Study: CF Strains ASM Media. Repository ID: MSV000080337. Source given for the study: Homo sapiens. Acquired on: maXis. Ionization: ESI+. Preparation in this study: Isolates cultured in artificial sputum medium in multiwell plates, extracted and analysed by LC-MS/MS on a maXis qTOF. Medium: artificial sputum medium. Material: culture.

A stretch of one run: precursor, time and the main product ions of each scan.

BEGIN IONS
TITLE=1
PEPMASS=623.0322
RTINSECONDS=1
623.032 100
558.017 37
541.005 15
540.006 76
478.982 6
477.988 42
475.995 27
455.989 14
416.967 9
415.970 17
414.955 8
413.977 8
411.978 9
393.971 27
371.984 7
351.963 10
331.953 6
290.928 8
254.928 6
250.906 7
247.930 7
204.972 6
END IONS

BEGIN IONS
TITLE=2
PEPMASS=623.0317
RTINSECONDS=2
623.033 92
602.016 7
558.014 52
542.003 7
541.012 16
540.007 100
478.982 14
477.991 42
475.988 22
455.989 26
416.958 11
415.973 27
413.977 16
393.973 19
373.967 8
353.948 7
351.963 13
332.946 11
331.955 12
308.943 7
290.922 7
289.946 9
END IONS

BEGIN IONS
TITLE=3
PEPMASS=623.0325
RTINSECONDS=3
623.032 100
558.018 31
541.008 12
540.007 78
477.987 27
475.993 18
455.987 34
416.974 5
415.974 7
414.961 6
413.975 11
395.968 7
393.973 16
373.962 6
353.955 10
351.961 6
331.951 5
311.946 10
291.941 6
274.932 9
269.935 7
246.920 7
END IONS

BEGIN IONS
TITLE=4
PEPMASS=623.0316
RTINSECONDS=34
623.033 84
558.017 30
541.009 14
540.008 100
478.987 8
477.989 65
475.993 22
457.981 13
455.991 16
415.973 13
413.979 17
411.989 7
395.965 13
393.973 22
373.966 7
371.982 7
353.958 13
351.957 14
333.946 11
331.954 14
311.943 8
125.989 8
END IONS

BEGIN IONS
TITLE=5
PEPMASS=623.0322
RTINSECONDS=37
623.031 100
558.017 27
541.012 21
540.005 83
477.988 30
475.994 10
457.980 9
455.985 20
415.975 12
413.979 13
395.967 6
393.967 22
391.971 5
373.964 6
353.958 14
351.960 9
336.950 5
331.951 12
292.920 8
270.985 5
269.935 9
186.963 5
END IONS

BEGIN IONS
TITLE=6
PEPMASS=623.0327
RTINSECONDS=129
623.032 98
559.022 9
558.015 63
541.015 9
540.007 100
494.006 7
477.988 45
475.994 17
457.982 8
455.986 23
416.958 9
415.975 12
414.951 8
413.979 7
393.971 24
351.961 12
333.948 7
331.962 10
292.921 10
289.943 22
204.974 7
125.993 8
END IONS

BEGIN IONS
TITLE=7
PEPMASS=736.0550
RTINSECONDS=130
662.755 11
645.081 11
645.026 8
644.990 9
644.107 7
644.013 100
643.890 8
629.869 7
622.750 6
622.026 11
605.069 11
597.806 9
573.228 7
557.860 7
530.819 11
504.807 9
389.924 11
386.942 9
357.916 13
194.076 9
120.992 11
115.034 21
END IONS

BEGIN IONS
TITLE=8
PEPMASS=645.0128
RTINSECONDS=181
645.010 94
643.396 66
642.307 81
641.325 69
498.277 94
425.071 73
420.185 69
419.175 85
402.733 66
399.214 70
385.210 76
372.098 83
362.169 71
345.661 70
272.131 72
247.120 79
245.080 71
244.123 83
243.143 66
227.177 100
226.121 69
175.069 71
END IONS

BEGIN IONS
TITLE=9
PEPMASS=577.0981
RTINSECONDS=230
485.053 49
434.342 15
430.039 33
429.030 100
421.676 16
417.182 14
411.019 40
400.144 14
358.089 15
336.086 18
320.129 16
316.034 15
309.156 15
250.163 14
227.184 15
221.130 16
217.008 15
183.054 14
164.926 17
159.094 15
158.964 17
104.050 19
END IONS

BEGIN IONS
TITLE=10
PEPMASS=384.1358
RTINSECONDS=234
371.149 6
366.129 9
351.100 9
328.124 7
298.125 6
281.092 16
258.117 6
254.106 7
243.096 6
224.092 31
223.086 100
211.087 39
209.070 5
204.869 6
203.055 6
197.064 7
182.114 6
178.081 7
174.061 5
134.068 6
132.101 7
112.113 6
END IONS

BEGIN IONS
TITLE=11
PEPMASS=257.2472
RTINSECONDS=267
242.152 51
213.073 13
199.094 15
198.092 34
186.087 22
185.084 12
184.075 34
183.065 19
172.077 18
160.074 19
159.068 100
159.016 12
158.058 39
134.997 12
131.001 46
130.062 54
118.066 12
112.132 14
103.050 13
99.044 12
88.048 14
49.007 12
END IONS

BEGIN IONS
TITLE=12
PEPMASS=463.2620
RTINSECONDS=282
373.089 12
341.236 13
301.173 12
297.051 15
284.118 13
280.025 15
260.999 13
244.207 12
234.142 17
233.140 41
232.171 12
232.132 100
231.757 12
221.169 13
211.015 13
204.960 16
202.107 16
198.014 12
194.092 14
172.115 12
162.057 14
117.068 15
END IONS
